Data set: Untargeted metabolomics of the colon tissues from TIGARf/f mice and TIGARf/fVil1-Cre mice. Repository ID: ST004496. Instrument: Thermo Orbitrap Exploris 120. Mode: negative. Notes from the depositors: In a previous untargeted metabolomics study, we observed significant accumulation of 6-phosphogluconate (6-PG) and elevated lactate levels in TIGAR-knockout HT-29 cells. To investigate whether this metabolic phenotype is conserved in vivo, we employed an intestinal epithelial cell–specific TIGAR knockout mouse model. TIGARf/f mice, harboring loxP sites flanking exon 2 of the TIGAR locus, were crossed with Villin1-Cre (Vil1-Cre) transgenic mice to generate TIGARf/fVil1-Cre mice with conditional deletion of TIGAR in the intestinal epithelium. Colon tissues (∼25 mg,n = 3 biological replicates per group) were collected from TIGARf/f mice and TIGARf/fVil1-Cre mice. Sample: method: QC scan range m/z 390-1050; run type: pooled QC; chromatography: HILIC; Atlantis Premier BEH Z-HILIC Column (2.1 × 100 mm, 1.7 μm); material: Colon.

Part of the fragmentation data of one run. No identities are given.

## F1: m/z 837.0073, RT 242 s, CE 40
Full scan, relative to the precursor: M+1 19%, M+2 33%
77.0155 [28]
124.0077 [982]
162.1447 [26]
201.0717 [477]
202.0355 [26]
202.0788 [999]
203.0874 [903]
271.0038 [373]
417.9996 [58]
532.3165 [33]
564.9958 [53]
606.8945 [38]

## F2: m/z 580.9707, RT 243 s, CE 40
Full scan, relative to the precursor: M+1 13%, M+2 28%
79.9577 [51]
124.0076 [999]
201.0713 [328]
202.0788 [727]
202.9771 [36]
203.0875 [706]
271.0040 [217]
281.0473 [25]
340.7120 [21]
465.0401 [20]

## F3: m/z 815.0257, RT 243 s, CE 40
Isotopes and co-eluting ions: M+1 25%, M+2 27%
79.9583 [32]
124.0075 [999]
201.0712 [423]
202.0788 [875]
203.0872 [892]
236.0927 [24]
271.0042 [432]
564.9983 [81]
606.9462 [35]

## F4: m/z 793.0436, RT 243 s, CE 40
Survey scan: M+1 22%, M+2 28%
124.0076 [868]
201.0718 [429]
202.0788 [927]
203.0520 [36]
203.0874 [999]
229.7701 [27]
242.1527 [29]
271.0047 [351]
418.0005 [269]
447.7756 [32]
501.9844 [30]
522.4949 [28]
640.0042 [33]

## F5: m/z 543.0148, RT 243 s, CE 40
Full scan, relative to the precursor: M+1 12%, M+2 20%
52.9705 [27]
79.9576 [47]
124.0075 [999]
201.0715 [327]
202.0788 [735]
202.1029 [43]
203.0872 [801]
233.9611 [23]
271.0040 [366]

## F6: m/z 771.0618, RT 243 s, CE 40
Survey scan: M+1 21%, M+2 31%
60.9742 [27]
100.0389 [28]
104.9434 [31]
116.8906 [28]
124.0075 [477]
201.0714 [373]
202.0788 [999]
203.0870 [926]
271.0046 [428]
396.0169 [28]
731.5502 [29]

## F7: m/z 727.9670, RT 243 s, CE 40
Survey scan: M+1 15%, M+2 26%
83.0862 [22]
124.0075 [999]
201.0716 [343]
202.0533 [26]
202.0788 [682]
203.0871 [780]
208.0098 [22]
214.8125 [23]
271.0040 [363]

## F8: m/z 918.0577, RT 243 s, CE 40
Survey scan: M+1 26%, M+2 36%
78.9637 [32]
124.0074 [338]
201.0714 [382]
202.0788 [907]
202.9773 [37]
203.0869 [999]
271.0060 [134]
418.0005 [107]
624.4320 [30]

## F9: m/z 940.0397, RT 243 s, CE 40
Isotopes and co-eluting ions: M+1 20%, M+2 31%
67.9501 [31]
124.0077 [310]
201.0714 [427]
202.0788 [865]
203.0872 [999]
214.8711 [29]
219.0815 [35]
271.0054 [100]
345.0239 [29]
564.9970 [85]

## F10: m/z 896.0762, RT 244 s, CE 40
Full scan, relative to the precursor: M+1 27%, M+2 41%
116.9385 [25]
124.0075 [121]
201.0715 [378]
202.0788 [885]
203.0868 [999]
237.2480 [35]
747.8412 [32]
786.8047 [34]

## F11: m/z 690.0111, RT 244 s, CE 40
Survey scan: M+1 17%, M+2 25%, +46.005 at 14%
124.0073 [309]
201.0717 [411]
202.0788 [914]
203.0873 [999]
260.7535 [29]
271.0049 [153]
377.0999 [27]
666.9486 [33]

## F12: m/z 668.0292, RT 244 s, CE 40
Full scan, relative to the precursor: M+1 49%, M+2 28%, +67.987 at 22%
61.9883 [54]
79.9150 [26]
117.0135 [27]
124.0074 [207]
201.0712 [403]
202.0560 [22]
202.0788 [971]
203.0873 [999]
271.0043 [75]
319.3827 [31]
567.1659 [29]

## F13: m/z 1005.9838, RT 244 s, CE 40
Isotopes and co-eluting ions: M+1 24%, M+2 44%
124.0074 [385]
151.8697 [31]
175.8537 [29]
201.0716 [373]
202.0788 [955]
203.0870 [999]
234.0136 [32]
271.0049 [148]
481.2822 [34]
564.9998 [33]
947.7131 [37]

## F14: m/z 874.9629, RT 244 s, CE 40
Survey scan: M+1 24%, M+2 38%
89.0708 [34]
124.0076 [321]
201.0718 [377]
202.0788 [885]
202.9791 [33]
203.0874 [999]
205.2123 [28]
271.0049 [95]
387.3590 [33]
606.9179 [43]
824.4332 [32]

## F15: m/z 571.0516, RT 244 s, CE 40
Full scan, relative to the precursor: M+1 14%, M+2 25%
79.9581 [28]
124.0076 [428]
201.0715 [352]
202.0788 [883]
203.0874 [999]
271.0053 [94]

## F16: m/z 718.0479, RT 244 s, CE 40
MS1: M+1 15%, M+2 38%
124.0075 [235]
201.0497 [31]
201.0715 [468]
201.8288 [29]
202.0788 [915]
203.0872 [999]
271.0047 [67]
277.8238 [29]
562.0724 [33]

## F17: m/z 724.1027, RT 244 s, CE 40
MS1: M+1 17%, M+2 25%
74.0909 [27]
124.0078 [262]
201.0718 [348]
202.0788 [999]
203.0520 [37]
203.0874 [968]
271.0054 [42]
277.0630 [42]
487.9563 [27]

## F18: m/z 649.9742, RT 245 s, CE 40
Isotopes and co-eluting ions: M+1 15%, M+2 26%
124.0078 [81]
201.0716 [477]
202.0788 [999]
202.9782 [37]
203.0873 [991]
466.8699 [37]
483.3825 [34]
504.1589 [38]

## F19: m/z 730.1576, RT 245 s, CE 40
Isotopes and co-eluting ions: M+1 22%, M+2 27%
61.9886 [34]
124.0089 [59]
201.0717 [427]
202.0788 [870]
203.0874 [999]
624.5414 [31]

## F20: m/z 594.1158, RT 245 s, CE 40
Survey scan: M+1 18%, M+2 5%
61.9884 [50]
73.1055 [32]
124.0077 [111]
130.0630 [30]
201.0714 [480]
202.0788 [999]
202.9796 [35]
203.0872 [955]
219.0824 [35]
277.0592 [30]
288.7763 [35]
331.1749 [30]

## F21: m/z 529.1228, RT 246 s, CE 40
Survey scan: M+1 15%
79.8792 [30]
87.0548 [31]
88.0405 [71]
201.0714 [391]
202.0788 [999]
203.0348 [30]
203.0869 [990]
212.0651 [41]

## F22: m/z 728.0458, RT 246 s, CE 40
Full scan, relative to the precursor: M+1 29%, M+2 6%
59.0138 [32]
61.9289 [26]
66.9375 [24]
111.0468 [30]
152.0446 [38]
201.0716 [368]
202.0788 [914]
202.9779 [30]
203.0870 [999]

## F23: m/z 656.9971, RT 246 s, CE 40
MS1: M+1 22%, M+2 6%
59.0139 [177]
141.0168 [159]
141.9931 [31]
201.0709 [427]
202.0788 [941]
203.0875 [999]
246.9824 [184]
328.9838 [145]
410.9873 [114]
434.3102 [31]
445.0903 [33]

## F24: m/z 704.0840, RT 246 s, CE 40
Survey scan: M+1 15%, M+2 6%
61.9883 [53]
141.0170 [41]
201.0714 [440]
202.0585 [28]
202.0788 [999]
202.9780 [37]
203.0870 [963]
215.9327 [29]
217.8058 [29]

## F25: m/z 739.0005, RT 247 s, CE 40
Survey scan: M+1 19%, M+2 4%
59.0140 [121]
141.0170 [153]
201.0716 [353]
202.0788 [999]
203.0867 [976]
246.9823 [266]
328.9838 [112]
410.9872 [126]

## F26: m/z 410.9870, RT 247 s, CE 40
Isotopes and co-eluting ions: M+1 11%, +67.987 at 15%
59.0140 [204]
70.0804 [31]
110.9125 [28]
123.8690 [35]
141.0168 [149]
201.0719 [457]
202.0788 [971]
203.0869 [999]
215.7563 [30]
223.2186 [31]
246.9803 [198]
328.9854 [36]

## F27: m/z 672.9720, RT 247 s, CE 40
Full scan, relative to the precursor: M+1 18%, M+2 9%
59.0140 [101]
120.1207 [26]
141.0175 [149]
201.0715 [455]
202.0788 [970]
203.0871 [999]
246.9815 [206]
328.9835 [133]
329.0589 [33]
410.9867 [98]
461.9870 [30]

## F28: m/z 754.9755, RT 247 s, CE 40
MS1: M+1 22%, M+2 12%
59.0141 [84]
106.0087 [28]
141.0172 [145]
201.0717 [415]
202.0788 [939]
202.1027 [48]
203.0520 [42]
203.0870 [999]
222.9376 [28]
246.9799 [187]
315.8881 [31]
328.9839 [74]
410.9894 [97]
521.9515 [33]

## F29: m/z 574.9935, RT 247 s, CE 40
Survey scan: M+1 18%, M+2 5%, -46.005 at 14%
59.0139 [160]
141.0169 [143]
201.0715 [420]
202.0788 [897]
203.0872 [999]
213.9373 [29]
246.9819 [133]
328.9864 [167]
358.0477 [34]

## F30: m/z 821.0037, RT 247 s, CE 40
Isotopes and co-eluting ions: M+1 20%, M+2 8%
59.0140 [51]
123.1270 [30]
141.0171 [106]
201.0721 [459]
202.0788 [999]
202.9784 [48]
203.0874 [956]
219.0851 [36]
246.9805 [177]
328.9837 [85]
410.9902 [130]
467.7614 [29]
699.9312 [32]
724.5065 [40]
766.1842 [33]
